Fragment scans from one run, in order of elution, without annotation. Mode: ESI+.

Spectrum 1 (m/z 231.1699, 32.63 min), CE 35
71.983 : 82; 72.876 : 51; 131.982 : 48; 132.943 : 32; 184.085 : 11; 185.184 : 13; 186.160 : 77; 214.168 : 100; 215.251 : 2

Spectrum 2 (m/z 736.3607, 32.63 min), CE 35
433.386 : 4; 508.472 : 6; 533.450 : 3; 588.470 : 4; 605.346 : 100; 623.440 : 43; 701.462 : 3; 717.734 : 3; 718.587 : 8; 719.466 : 6

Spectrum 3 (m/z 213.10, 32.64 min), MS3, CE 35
98.041 : 5; 185.145 : 100; 196.095 : 3

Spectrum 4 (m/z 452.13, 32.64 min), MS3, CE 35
233.158 : 18; 250.365 : 15; 263.266 : 27; 331.474 : 20; 350.670 : 31; 393.838 : 24; 430.301 : 36; 442.116 : 23; 443.681 : 100; 445.375 : 19

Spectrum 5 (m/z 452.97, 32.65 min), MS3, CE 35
233.416 : 25; 245.086 : 100; 261.867 : 59; 344.390 : 21; 386.785 : 53; 429.715 : 36; 430.507 : 62; 435.896 : 33; 438.742 : 25; 443.713 : 48

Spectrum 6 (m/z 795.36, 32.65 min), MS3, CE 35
599.393 : 10; 620.387 : 26; 648.299 : 36; 666.417 : 12; 695.904 : 13; 696.577 : 30; 749.398 : 19; 767.341 : 30; 776.648 : 28; 777.476 : 100

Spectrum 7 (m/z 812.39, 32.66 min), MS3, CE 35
579.348 : 6; 619.456 : 8; 637.007 : 6; 665.117 : 14; 683.348 : 7; 767.437 : 6; 776.433 : 13; 777.318 : 20; 794.577 : 100; 795.487 : 87

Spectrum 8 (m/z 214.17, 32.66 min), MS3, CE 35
185.199 : 47; 186.151 : 100

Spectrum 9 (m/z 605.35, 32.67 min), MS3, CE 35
287.258 : 19; 304.294 : 17; 433.308 : 10; 441.231 : 13; 490.413 : 12; 507.415 : 48; 533.348 : 100; 570.348 : 25; 587.390 : 12; 588.348 : 48

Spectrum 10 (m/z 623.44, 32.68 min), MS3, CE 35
287.225 : 22; 304.245 : 24; 433.343 : 20; 459.369 : 19; 473.462 : 16; 490.411 : 28; 508.438 : 100; 588.503 : 34; 605.426 : 46; 606.424 : 24

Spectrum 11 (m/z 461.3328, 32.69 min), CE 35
213.111 : 17; 247.088 : 62; 248.083 : 49; 312.177 : 30; 313.213 : 33; 443.416 : 48; 448.814 : 20; 452.175 : 100; 452.939 : 34; 454.831 : 31

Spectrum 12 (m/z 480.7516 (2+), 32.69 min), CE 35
219.109 : 8; 247.100 : 17; 357.745 : 100; 472.055 : 4; 714.413 : 70

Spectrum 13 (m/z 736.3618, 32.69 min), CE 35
304.331 : 3; 433.310 : 3; 508.428 : 6; 533.402 : 3; 588.280 : 5; 605.353 : 100; 623.364 : 46; 701.421 : 5; 718.360 : 10; 719.458 : 4

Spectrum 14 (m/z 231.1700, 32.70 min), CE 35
71.909 : 62; 72.945 : 32; 132.034 : 47; 132.978 : 27; 186.043 : 60; 187.139 : 4; 203.807 : 10; 214.050 : 100; 214.787 : 3; 223.259 : 4

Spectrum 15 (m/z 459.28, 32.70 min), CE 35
148.013 : 7; 185.140 : 4; 213.018 : 27; 228.184 : 2; 247.207 : 100; 267.121 : 15; 312.109 : 63; 413.205 : 3; 440.253 : 8; 441.212 : 12

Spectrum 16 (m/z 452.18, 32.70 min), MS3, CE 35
201.017 : 21; 233.017 : 16; 243.948 : 22; 262.085 : 22; 287.661 : 16; 416.261 : 53; 421.029 : 100; 443.135 : 18; 444.076 : 44; 445.511 : 57

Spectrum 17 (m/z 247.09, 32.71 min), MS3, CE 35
147.966 : 100; 229.118 : 32

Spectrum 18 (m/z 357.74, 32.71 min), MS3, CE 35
226.152 : 19; 274.588 : 36; 283.204 : 37; 292.163 : 25; 310.637 : 13; 311.280 : 12; 325.244 : 13; 335.349 : 12; 340.129 : 13; 349.207 : 100

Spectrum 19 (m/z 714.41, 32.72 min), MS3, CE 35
226.096 : 10; 336.241 : 9; 354.279 : 100; 361.217 : 17; 471.360 : 36; 472.323 : 9; 489.287 : 30; 565.406 : 10; 696.451 : 21; 697.488 : 32

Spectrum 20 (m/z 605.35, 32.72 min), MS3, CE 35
287.135 : 17; 304.262 : 16; 433.359 : 14; 441.338 : 16; 490.330 : 8; 507.446 : 32; 533.365 : 100; 570.401 : 21; 577.423 : 11; 588.440 : 43

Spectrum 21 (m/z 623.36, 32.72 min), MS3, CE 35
287.136 : 37; 304.283 : 35; 416.393 : 26; 433.471 : 17; 459.275 : 18; 490.284 : 23; 508.411 : 100; 588.356 : 44; 589.239 : 23; 605.351 : 52

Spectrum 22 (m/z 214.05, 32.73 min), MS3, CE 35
185.451 : 16; 186.317 : 100; 192.669 : 10

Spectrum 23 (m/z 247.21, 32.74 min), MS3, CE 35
129.977 : 4; 147.934 : 100; 201.000 : 2; 229.106 : 20

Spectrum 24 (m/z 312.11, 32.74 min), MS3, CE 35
213.048 : 100; 267.071 : 55

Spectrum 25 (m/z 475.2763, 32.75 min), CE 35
213.035 : 9; 227.032 : 14; 231.106 : 32; 249.036 : 39; 356.245 : 46; 457.261 : 100

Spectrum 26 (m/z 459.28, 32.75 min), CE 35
147.952 : 5; 185.118 : 3; 213.078 : 27; 247.062 : 100; 267.090 : 14; 312.091 : 61; 360.159 : 2; 440.373 : 3; 441.303 : 9

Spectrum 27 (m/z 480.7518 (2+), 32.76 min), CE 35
219.173 : 8; 247.048 : 18; 357.791 : 100; 714.424 : 64

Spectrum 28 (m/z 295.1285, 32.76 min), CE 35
182.068 : 4; 277.094 : 100

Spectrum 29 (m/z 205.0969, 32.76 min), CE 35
188.100 : 100

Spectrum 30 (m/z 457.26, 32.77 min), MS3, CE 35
199.117 : 11; 213.079 : 100; 227.093 : 28; 231.126 : 48; 328.186 : 7; 344.263 : 12; 354.345 : 5; 356.250 : 38; 372.385 : 15; 439.256 : 34

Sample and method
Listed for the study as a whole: food metagenome, blank sample
MS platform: LTQ-FT (Thermo Fisher Scientific)
Sample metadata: food: Natto; organism: food metagenome
Study: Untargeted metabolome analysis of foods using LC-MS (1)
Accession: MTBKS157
